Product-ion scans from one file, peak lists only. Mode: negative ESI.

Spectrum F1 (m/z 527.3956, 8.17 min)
527.3955 / 100

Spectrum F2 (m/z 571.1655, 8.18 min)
78.9589 / 5
149.0009 / 3
571.1661 / 100

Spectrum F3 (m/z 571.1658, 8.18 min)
571.1660 / 100

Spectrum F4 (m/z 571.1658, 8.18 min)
78.9589 / 67
149.0010 / 28
555.1345 / 7
571.1663 / 100

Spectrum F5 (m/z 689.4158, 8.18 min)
689.4158 / 100

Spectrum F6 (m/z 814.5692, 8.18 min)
804.5405 / 100
805.5437 / 46
806.5398 / 40
807.5421 / 16
808.5449 / 7
810.5324 / 2
814.5695 / 65

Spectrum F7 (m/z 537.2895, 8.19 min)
447.2756 / 43
448.2788 / 11
449.2820 / 2
457.2955 / 2
459.2944 / 17
460.2976 / 5
537.2896 / 100

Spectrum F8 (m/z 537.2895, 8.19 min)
79.9575 / 1
96.9602 / 12
505.2633 / 1
507.2791 / 13
537.2900 / 100

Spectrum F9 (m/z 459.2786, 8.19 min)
79.9572 / 72
179.0386 / 100
359.1687 / 23
373.1845 / 47

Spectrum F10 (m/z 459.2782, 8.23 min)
459.2783 / 100

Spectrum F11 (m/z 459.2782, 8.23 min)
79.9572 / 75
179.0381 / 100
359.1685 / 11
373.1840 / 20

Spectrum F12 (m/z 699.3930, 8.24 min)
78.9589 / 18
152.9960 / 24
281.2484 / 17
283.2641 / 31
419.2570 / 16
627.4396 / 55
663.4159 / 100
699.3900 / 83

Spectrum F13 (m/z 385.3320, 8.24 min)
385.3321 / 100

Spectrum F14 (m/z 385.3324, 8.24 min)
72.9931 / 29
385.3327 / 100

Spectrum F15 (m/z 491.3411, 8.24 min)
96.9602 / 100
491.3420 / 63

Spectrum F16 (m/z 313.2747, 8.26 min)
313.2747 / 100

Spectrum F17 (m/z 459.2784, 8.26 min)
79.9571 / 7
179.0385 / 100

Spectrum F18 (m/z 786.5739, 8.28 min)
786.5742 / 100

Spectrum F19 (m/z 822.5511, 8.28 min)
822.5509 / 100

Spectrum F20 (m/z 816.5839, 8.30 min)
816.5844 / 100

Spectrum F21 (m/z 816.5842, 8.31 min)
770.5788 / 100

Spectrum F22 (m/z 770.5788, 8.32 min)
770.5791 / 100

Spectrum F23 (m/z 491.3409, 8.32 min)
491.3410 / 100

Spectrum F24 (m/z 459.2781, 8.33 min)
79.9572 / 9
179.0383 / 100

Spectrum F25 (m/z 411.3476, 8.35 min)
411.3475 / 100

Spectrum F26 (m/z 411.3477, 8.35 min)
72.9929 / 26
411.3482 / 100

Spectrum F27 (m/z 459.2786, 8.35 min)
79.9573 / 10
179.0387 / 100

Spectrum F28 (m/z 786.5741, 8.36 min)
786.5742 / 100

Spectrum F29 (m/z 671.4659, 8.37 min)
671.4659 / 100

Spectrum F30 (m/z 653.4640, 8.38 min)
653.4641 / 100

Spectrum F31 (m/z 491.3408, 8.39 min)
491.3408 / 100

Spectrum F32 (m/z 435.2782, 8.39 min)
79.9572 / 7
179.0385 / 100
435.2764 / 5

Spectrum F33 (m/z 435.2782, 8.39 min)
79.9572 / 10
179.0386 / 100
435.2796 / 6

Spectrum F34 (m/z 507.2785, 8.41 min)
507.2784 / 100

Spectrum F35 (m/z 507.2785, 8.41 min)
96.9603 / 28
225.1499 / 24
255.2333 / 28
507.2799 / 100

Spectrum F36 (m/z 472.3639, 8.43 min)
472.3638 / 100

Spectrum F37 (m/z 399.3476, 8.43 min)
399.3476 / 100

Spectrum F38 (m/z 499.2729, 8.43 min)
79.9572 / 10
99.9257 / 5
115.9207 / 100
139.1129 / 4
219.0697 / 11

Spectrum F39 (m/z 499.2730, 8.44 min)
79.9573 / 11
99.9259 / 5
115.9208 / 100
139.1129 / 4
219.0696 / 12

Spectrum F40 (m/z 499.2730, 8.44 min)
115.9207 / 100
219.0698 / 4
455.2836 / 4
499.2722 / 12

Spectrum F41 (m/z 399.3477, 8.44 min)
72.9929 / 13
399.3480 / 100

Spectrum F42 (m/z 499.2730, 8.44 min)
115.9207 / 100
219.0699 / 3
455.2839 / 4

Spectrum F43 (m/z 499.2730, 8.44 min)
115.9208 / 100
219.0697 / 34
499.2665 / 12

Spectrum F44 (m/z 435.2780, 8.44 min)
179.0381 / 32
180.0336 / 1
180.0413 / 2
181.0338 / 2
435.2780 / 100

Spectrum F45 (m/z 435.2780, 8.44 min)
79.9571 / 8
179.0385 / 100
435.2782 / 6

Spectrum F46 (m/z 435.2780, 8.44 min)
79.9572 / 11
179.0385 / 100
435.2782 / 5

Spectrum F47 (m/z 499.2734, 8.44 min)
399.3480 / 100
400.3513 / 27
401.3542 / 4
499.2734 / 14

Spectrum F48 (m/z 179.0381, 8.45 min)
79.9572 / 63
179.0380 / 100

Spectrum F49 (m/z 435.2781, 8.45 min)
79.9571 / 9
179.0384 / 100

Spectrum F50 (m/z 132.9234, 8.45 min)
115.9207 / 100
132.9233 / 9

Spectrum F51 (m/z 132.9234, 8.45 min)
115.9208 / 100
132.9235 / 9

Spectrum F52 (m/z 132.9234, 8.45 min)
115.9208 / 100
132.9234 / 9

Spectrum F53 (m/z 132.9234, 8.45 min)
115.9208 / 100
132.9235 / 9

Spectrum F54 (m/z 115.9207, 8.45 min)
99.9258 / 19
115.9207 / 100

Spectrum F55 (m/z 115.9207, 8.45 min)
99.9258 / 19
115.9207 / 100

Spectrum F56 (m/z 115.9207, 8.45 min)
99.9259 / 18
115.9209 / 100

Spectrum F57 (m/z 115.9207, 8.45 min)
99.9258 / 18
115.9207 / 100

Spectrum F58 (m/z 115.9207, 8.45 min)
99.9259 / 19
115.9208 / 100

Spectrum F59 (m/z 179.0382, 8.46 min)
79.9572 / 67
179.0385 / 100

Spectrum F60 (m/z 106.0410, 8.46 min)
106.0410 / 100
